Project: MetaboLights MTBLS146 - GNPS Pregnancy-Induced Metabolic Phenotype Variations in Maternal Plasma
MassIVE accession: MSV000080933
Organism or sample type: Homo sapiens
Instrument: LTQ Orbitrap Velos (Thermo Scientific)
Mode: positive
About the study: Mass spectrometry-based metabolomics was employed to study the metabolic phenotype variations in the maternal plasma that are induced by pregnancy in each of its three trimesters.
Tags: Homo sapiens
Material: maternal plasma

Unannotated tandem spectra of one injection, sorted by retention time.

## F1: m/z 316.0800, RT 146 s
peak_mz	rel. int. %
239.146	100.0
256.180	36.0
271.143	35.0
253.199	34.1
138.168	32.3
211.143	32.1
154.137	25.9
258.137	20.7
195.119	20.2
225.155	15.6
156.137	15.6
183.081	12.2
163.171	10.2
255.260	10.0
213.134	9.0
207.111	8.9
168.106	8.4
240.130	5.5

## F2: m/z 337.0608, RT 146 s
peak_mz	rel. int. %
203.107	100.0
247.132	97.3
204.040	73.4
217.112	66.0
279.140	62.3
175.096	23.1
233.100	19.3
291.131	16.0
293.178	12.1
221.112	11.8
132.047	8.4
138.105	6.4
275.112	5.6
146.037	4.4
160.079	4.2

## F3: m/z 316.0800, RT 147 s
peak_mz	rel. int. %
239.192	100.0
271.171	34.1
253.218	30.7
211.138	27.8
154.153	23.2
195.142	18.6
156.172	15.5
225.182	14.1
258.195	12.7
255.211	9.5
213.191	8.2
183.121	7.7
207.168	7.6
168.151	6.3
199.096	4.8
240.156	4.3

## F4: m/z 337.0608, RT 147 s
peak_mz	rel. int. %
203.115	100.0
247.117	94.7
204.043	73.8
279.174	69.8
217.100	64.6
175.083	24.3
233.113	20.5
291.125	14.5
221.111	12.7
293.183	11.4
138.116	7.7
132.051	7.7
275.202	6.2
146.058	4.8
178.034	4.4

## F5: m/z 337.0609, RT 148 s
peak_mz	rel. int. %
203.129	100.0
247.142	98.4
204.056	73.4
217.113	67.0
279.173	64.6
175.104	23.9
233.120	20.8
291.121	14.7
221.121	12.1
293.161	11.9
275.169	7.5
132.064	7.1
138.142	6.7

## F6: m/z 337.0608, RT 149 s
peak_mz	rel. int. %
203.098	100.0
247.107	89.6
204.023	69.9
217.057	65.6
279.118	58.8
175.067	21.8
233.080	19.7
291.116	13.3
293.131	12.9
221.101	12.2
138.084	7.0
275.109	6.9
132.022	6.2
146.052	4.4

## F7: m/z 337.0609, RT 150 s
peak_mz	rel. int. %
203.105	100.0
247.118	94.2
204.054	73.6
279.147	68.5
217.109	67.0
175.094	22.3
233.100	19.6
291.122	13.2
293.153	12.1
221.111	12.0
275.145	7.3
132.073	7.3
138.109	7.3
178.062	4.4
146.065	4.3

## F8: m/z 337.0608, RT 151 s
peak_mz	rel. int. %
203.086	100.0
247.081	96.9
204.008	68.9
217.062	65.0
279.108	62.8
175.046	21.3
233.048	18.2
291.129	14.2
293.140	13.3
221.084	12.1
138.102	8.4
132.012	6.8
275.124	5.8
145.999	4.8
178.026	4.2
160.111	4.2

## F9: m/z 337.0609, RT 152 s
peak_mz	rel. int. %
203.119	100.0
247.111	94.9
204.046	72.6
217.103	62.6
279.152	61.5
175.106	24.0
233.117	20.6
291.105	15.4
293.159	12.0
221.103	10.8
132.043	8.5
138.139	7.7
275.124	6.9
146.071	4.6
178.136	4.0

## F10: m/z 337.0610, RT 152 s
peak_mz	rel. int. %
203.136	100.0
247.145	98.5
204.054	70.2
279.175	64.9
217.101	64.6
175.104	22.7
233.122	20.4
291.150	15.5
293.163	12.8
221.201	11.6
132.060	7.9
138.137	7.0
275.156	7.0
146.089	4.7

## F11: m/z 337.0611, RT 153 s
peak_mz	rel. int. %
203.107	100.0
247.116	96.8
217.101	67.1
204.031	66.8
279.141	62.8
175.084	24.2
233.071	19.0
291.097	16.1
221.085	13.4
293.153	12.1
132.051	7.4
138.091	7.3
275.125	7.2
146.025	4.8

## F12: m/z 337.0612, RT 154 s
peak_mz	rel. int. %
203.132	100.0
247.132	91.2
204.060	66.2
217.109	63.2
279.152	59.9
175.096	23.2
233.115	18.8
291.128	14.6
293.157	13.4
221.120	11.6
138.136	7.2
132.083	7.1
275.123	7.1
146.091	4.4
